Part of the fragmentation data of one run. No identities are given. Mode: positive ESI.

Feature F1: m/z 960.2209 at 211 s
strong (>30%): 339.186 341.199 644.013
medium (5-30%): 226.936 340.186 342.205 357.193 358.200 645.016 646.018
weak (<5%): 804.945

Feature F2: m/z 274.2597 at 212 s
strong (>30%): 274.260
medium (5-30%): 84.926 88.042 106.056 158.903 194.914 256.249
weak (<5%): 70.028 102.061 114.898 170.937 176.916 192.888 194.954 210.934 212.928 214.936

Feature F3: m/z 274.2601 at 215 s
strong (>30%): 274.260
medium (5-30%): 84.927 106.055 256.250
weak (<5%): 88.044 102.060 140.892 155.997 158.905 176.919 188.897 204.932 206.961 230.231 230.939 257.254

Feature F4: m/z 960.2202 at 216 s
strong (>30%): 339.185 644.010
medium (5-30%): 340.184 341.198 357.195 645.011
weak (<5%): 64.938 342.199 446.752 622.030

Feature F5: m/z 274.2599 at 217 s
strong (>30%): 274.260
medium (5-30%): 70.026 84.926 88.042 256.251
weak (<5%): 99.955 106.057 140.891 158.903 176.916 188.945 210.932 230.233 232.914 257.254

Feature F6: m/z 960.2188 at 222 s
strong (>30%): 339.182 644.011
medium (5-30%): 339.274 340.190 341.198 342.203 357.197 622.040 645.006

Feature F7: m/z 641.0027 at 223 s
strong (>30%): 602.031
medium (5-30%): 158.938 298.883 528.789 582.017 622.025 641.001

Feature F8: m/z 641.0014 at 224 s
strong (>30%): 99.955 602.027 603.027
medium (5-30%): 582.023 622.029

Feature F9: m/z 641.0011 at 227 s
strong (>30%): 582.012 602.025
medium (5-30%): 325.115 603.019

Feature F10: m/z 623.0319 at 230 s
strong (>30%): 540.003 623.032
medium (5-30%): 289.931 331.943 351.950 393.963 413.971 415.966 455.982 475.989 477.985 541.008 558.015
weak (<5%): 290.914 291.926 457.977

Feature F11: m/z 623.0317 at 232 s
strong (>30%): 540.004 623.031
medium (5-30%): 289.930 331.944 351.951 393.963 413.969 415.965 455.983 457.978 475.989 477.986 541.006 558.015
weak (<5%): 269.923 290.915 333.939 353.946 373.956 478.986

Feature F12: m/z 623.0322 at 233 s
strong (>30%): 477.985 540.003 623.031
medium (5-30%): 331.944 351.951 393.964 413.969 415.965 455.982 457.979 475.988 541.007 558.015
weak (<5%): 269.923 289.931 353.946

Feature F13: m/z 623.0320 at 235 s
strong (>30%): 477.985 540.004 623.032
medium (5-30%): 289.930 331.944 351.952 393.964 413.970 415.966 455.983 457.977 475.990 541.005 558.015
weak (<5%): 269.922 290.914 373.956

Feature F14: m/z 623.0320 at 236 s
strong (>30%): 477.985 540.004 623.032
medium (5-30%): 289.931 331.943 351.952 393.964 413.971 415.966 455.983 475.990 541.007 558.015
weak (<5%): 353.947 457.978

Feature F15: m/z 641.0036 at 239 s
strong (>30%): 158.944 602.020 622.052
medium (5-30%): 148.985 434.872 437.180 542.785

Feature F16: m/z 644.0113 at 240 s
strong (>30%): 602.016 644.011
medium (5-30%): 304.908 307.126 327.219 362.990 397.017 474.856 518.006 603.018

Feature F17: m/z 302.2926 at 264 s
strong (>30%): 302.293
medium (5-30%): 106.057 284.282
weak (<5%): 102.061 157.076 160.878 188.892 258.262 270.861 285.286

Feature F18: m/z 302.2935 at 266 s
strong (>30%): 302.293
medium (5-30%): 88.043 106.054 284.284 285.285
weak (<5%): 70.028 84.925 159.093 176.874 200.901 204.945 206.907 206.948 240.247 258.266

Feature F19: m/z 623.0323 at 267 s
strong (>30%): 477.986 540.004 623.032
medium (5-30%): 289.930 331.944 351.951 393.964 413.971 415.966 455.984 457.979 475.989 541.007 558.016
weak (<5%): 269.924 353.946 373.957 478.982

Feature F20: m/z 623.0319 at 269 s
strong (>30%): 477.986 540.004 623.032
medium (5-30%): 289.931 331.943 351.951 393.963 413.970 415.966 455.983 475.989 541.006 558.016
weak (<5%): 353.947 395.960 457.980 478.985 559.018

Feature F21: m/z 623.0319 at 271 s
strong (>30%): 540.004 623.032
medium (5-30%): 331.944 351.950 393.964 413.970 415.966 455.983 457.980 475.990 477.986 541.006 558.015
weak (<5%): 269.922 289.930 290.914 333.939 353.947 395.958

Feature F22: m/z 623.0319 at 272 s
strong (>30%): 477.985 540.004 623.032
medium (5-30%): 331.944 351.951 393.963 413.970 415.966 455.983 457.978 475.989 541.006 558.015
weak (<5%): 269.923 287.935 289.929 329.948 353.947 373.955 478.984

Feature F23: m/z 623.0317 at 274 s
strong (>30%): 540.004 623.032
medium (5-30%): 331.944 351.951 393.964 413.972 415.967 455.981 457.978 475.990 477.984 541.006 558.015
weak (<5%): 269.922 289.931 353.946 373.956

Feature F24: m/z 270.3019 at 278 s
strong (>30%): 270.302
medium (5-30%): 186.200
weak (<5%): 102.097 148.987 184.186 187.204

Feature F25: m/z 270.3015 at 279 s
strong (>30%): 270.301
medium (5-30%): 186.201
weak (<5%): 102.097 184.183 187.203

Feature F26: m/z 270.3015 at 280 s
strong (>30%): 186.200 270.301
weak (<5%): 84.926 102.096 160.901 184.187 187.206

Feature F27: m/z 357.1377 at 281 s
strong (>30%): 357.138
weak (<5%): 90.946 258.940 305.567

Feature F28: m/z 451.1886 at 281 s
strong (>30%): 405.153 423.166
medium (5-30%): 351.120 367.089 369.128 370.134 383.091 385.104 387.139 388.150 403.113 406.157 407.158 421.126 422.127 424.166 425.167 428.169 446.182 447.185
weak (<5%): 276.989 352.131 353.124 363.062 365.078 381.076 384.094 426.135

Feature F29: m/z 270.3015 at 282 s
strong (>30%): 270.301
medium (5-30%): 186.200
weak (<5%): 84.927 102.097 144.901 184.182 187.204 188.211

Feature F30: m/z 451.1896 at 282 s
strong (>30%): 405.157 423.166
medium (5-30%): 276.987 351.120 369.130 370.134 381.077 383.083 385.097 387.144 388.150 406.158 407.151 408.163 410.155 421.130 424.172 427.131 428.173 446.184
weak (<5%): 352.123 367.090 403.486 422.131

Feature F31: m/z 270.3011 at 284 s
strong (>30%): 186.201 270.301
medium (5-30%): 102.096 187.202
weak (<5%): 130.976 144.909 152.958 178.909 184.182

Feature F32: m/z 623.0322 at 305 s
strong (>30%): 477.986 540.004 623.032
medium (5-30%): 289.930 331.943 351.951 393.963 413.970 415.967 455.983 475.988 541.008 558.016
weak (<5%): 269.923 353.945 395.960 457.980 478.984

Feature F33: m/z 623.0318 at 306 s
strong (>30%): 540.004 623.031
medium (5-30%): 289.931 331.944 351.951 393.963 413.971 415.966 455.983 457.979 475.988 477.985 541.007 558.015
weak (<5%): 291.925 353.948 373.955 395.958 478.982

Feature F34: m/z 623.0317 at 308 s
strong (>30%): 540.004 623.032
medium (5-30%): 289.930 331.942 351.951 393.963 413.970 415.966 455.983 475.989 477.985 541.005 558.016
weak (<5%): 269.923 290.915 353.947 395.958 457.978 478.983

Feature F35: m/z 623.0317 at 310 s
strong (>30%): 477.985 540.004 623.031
medium (5-30%): 331.943 351.951 393.964 413.970 415.966 455.983 457.980 475.989 541.007 558.016
weak (<5%): 289.930 353.947 373.954 478.986

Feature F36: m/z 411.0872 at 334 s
strong (>30%): 411.087
weak (<5%): 151.952 180.910 206.912 334.984

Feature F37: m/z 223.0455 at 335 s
strong (>30%): 207.012 208.994
medium (5-30%): 84.927 117.961 122.024 132.900 156.982 162.946 169.012 178.945 190.980 191.982 192.983 208.014

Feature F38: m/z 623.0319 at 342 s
strong (>30%): 477.985 540.004 623.032
medium (5-30%): 289.930 331.943 351.951 393.963 413.970 415.966 455.982 457.979 475.989 541.006 558.015
weak (<5%): 269.922 353.946 373.955 395.958 478.985

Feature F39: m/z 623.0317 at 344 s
strong (>30%): 477.986 540.004 623.032
medium (5-30%): 289.930 331.944 351.950 393.963 413.969 415.967 455.983 457.980 475.991 541.007 558.013
weak (<5%): 290.914 353.948 373.956 395.962

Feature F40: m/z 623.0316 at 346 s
strong (>30%): 540.004 623.032
medium (5-30%): 331.944 351.950 393.964 413.971 415.965 455.983 457.978 475.989 477.985 541.008 558.016
weak (<5%): 289.930 290.915 329.946 353.945 478.985

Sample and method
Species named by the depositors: Rivulariaceae
Mass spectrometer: maXis
Method: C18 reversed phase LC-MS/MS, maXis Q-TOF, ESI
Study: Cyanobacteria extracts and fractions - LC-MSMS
